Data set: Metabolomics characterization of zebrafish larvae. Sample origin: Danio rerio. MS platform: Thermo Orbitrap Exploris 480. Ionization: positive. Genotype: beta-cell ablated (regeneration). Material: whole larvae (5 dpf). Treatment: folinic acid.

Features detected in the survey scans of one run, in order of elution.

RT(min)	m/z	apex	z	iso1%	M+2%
7.54	167.099	1.3e5	-	-	-
7.54	112.076	1.1e5	-	-	-
7.54	264.143	1.0e5	-	-	-
7.54	469.125	1.0e5	-	-	-
7.54	322.070	1.0e5	-	-	-
7.55	888.224	8.1e5	-	-	-
7.55	888.378	6.3e5	-	-	-
7.55	888.301	5.2e5	-	-	-
7.55	888.456	4.2e5	-	-	-
7.55	358.113	1.2e5	-	-	-
7.55	136.048	9.5e4	-	-	-
7.55	184.094	9.0e4	-	-	-
7.56	132.082	6.7e5	-	-	-
7.56	118.123	1.8e5	-	-	-
7.57	483.992	5.4e5	1	14	-
7.57	144.102	2.5e5	-	-	-
7.57	163.110	2.4e5	-	-	-
7.57	323.075	2.0e5	-	-	-
7.57	162.101	1.8e5	-	-	-
7.57	887.763	1.8e5	-	-	-
7.57	376.183	1.6e5	-	-	-
7.57	374.129	1.3e5	-	-	-
7.59	158.012	2.0e5	-	-	-
7.59	156.042	1.9e5	-	-	-
7.59	243.109	1.2e5	-	-	-
7.59	197.090	1.0e5	-	-	-
7.59	199.039	9.6e4	-	-	-
7.60	523.998	7.8e5	1	10	-
7.60	488.235	5.0e5	1	18	-
7.60	87.044	4.7e5	-	-	-
7.60	649.023	1.4e5	-	-	-
7.60	207.053	1.1e5	-	-	-
7.61	291.130	3.9e5	-	-	-
7.61	539.017	3.7e5	-	-	-
7.61	283.046	3.5e5	-	-	-
7.61	187.108	3.2e5	-	-	-
7.61	515.329	2.4e5	-	-	-
7.61	118.061	1.5e5	-	-	-
7.61	514.326	1.1e5	-	-	-
7.61	230.090	1.0e5	-	-	-
7.62	228.143	4.3e5	1	23	-
7.62	85.076	3.8e5	-	-	-
7.62	227.139	1.6e5	-	-	-
7.62	514.298	1.2e5	1	34	-
7.62	202.056	9.6e4	-	-	-
7.62	78.067	9.5e4	-	-	-
7.62	424.193	9.3e4	-	-	-
7.62	195.122	8.3e4	-	-	-
7.63	125.076	8.5e5	-	-	-
7.63	74.060	7.0e5	-	-	-
7.63	197.129	4.6e5	-	-	-
7.63	231.170	2.7e5	-	-	-
7.63	389.180	1.9e5	-	-	-
7.63	164.008	1.9e5	-	-	-
7.63	237.012	1.1e5	-	-	-
7.63	105.068	1.1e5	-	-	-
7.63	91.070	9.2e4	-	-	-
7.64	109.081	6.5e5	-	-	-
7.64	152.071	2.0e5	-	-	-
7.64	419.188	8.8e4	-	-	-
7.65	102.055	8.9e5	-	-	-
7.65	280.092	8.3e5	1	11	-
7.65	191.103	5.8e5	-	-	-
7.65	515.213	4.6e5	-	-	-
7.65	79.043	4.4e5	-	-	-
7.65	332.145	3.4e5	-	-	-
7.65	296.066	3.0e5	-	-	-
7.65	391.182	2.6e5	1	19	-
7.65	296.091	2.1e5	-	-	-
7.65	385.220	1.5e5	-	-	-
7.65	125.000	1.3e5	-	-	-
7.65	459.146	9.6e4	-	-	-
7.65	160.097	9.1e4	-	-	-
7.67	441.111	8.6e5	1	19	11
7.67	252.144	5.0e5	1	12	-
7.67	166.115	3.9e5	-	-	-
7.67	181.106	3.9e5	-	-	-
7.67	189.123	3.7e5	-	-	-
7.67	166.102	3.7e5	-	-	-
7.67	454.136	3.0e5	-	-	-
7.67	177.087	2.4e5	-	-	-
7.67	218.114	2.1e5	-	-	-
7.67	261.102	1.8e5	-	-	-
7.67	180.103	9.1e4	-	-	-
7.67	389.132	9.1e4	-	-	-
7.67	270.110	8.6e4	-	-	-
7.67	122.097	8.5e4	-	-	-
7.67	316.163	8.4e4	-	-	-
7.67	336.088	8.2e4	-	-	-
7.68	520.158	6.8e5	1	9	10
7.68	147.067	3.9e5	-	-	-
7.68	199.144	1.8e5	-	-	-
7.68	305.134	1.8e5	-	-	-
7.68	507.133	1.7e5	-	-	-
7.68	519.155	1.5e5	-	-	-
7.68	294.145	1.4e5	-	-	-
7.68	115.087	1.1e5	-	-	-
7.68	484.117	1.0e5	-	-	-
7.68	198.124	8.3e4	-	-	-
7.69	101.071	7.6e5	1	7	-
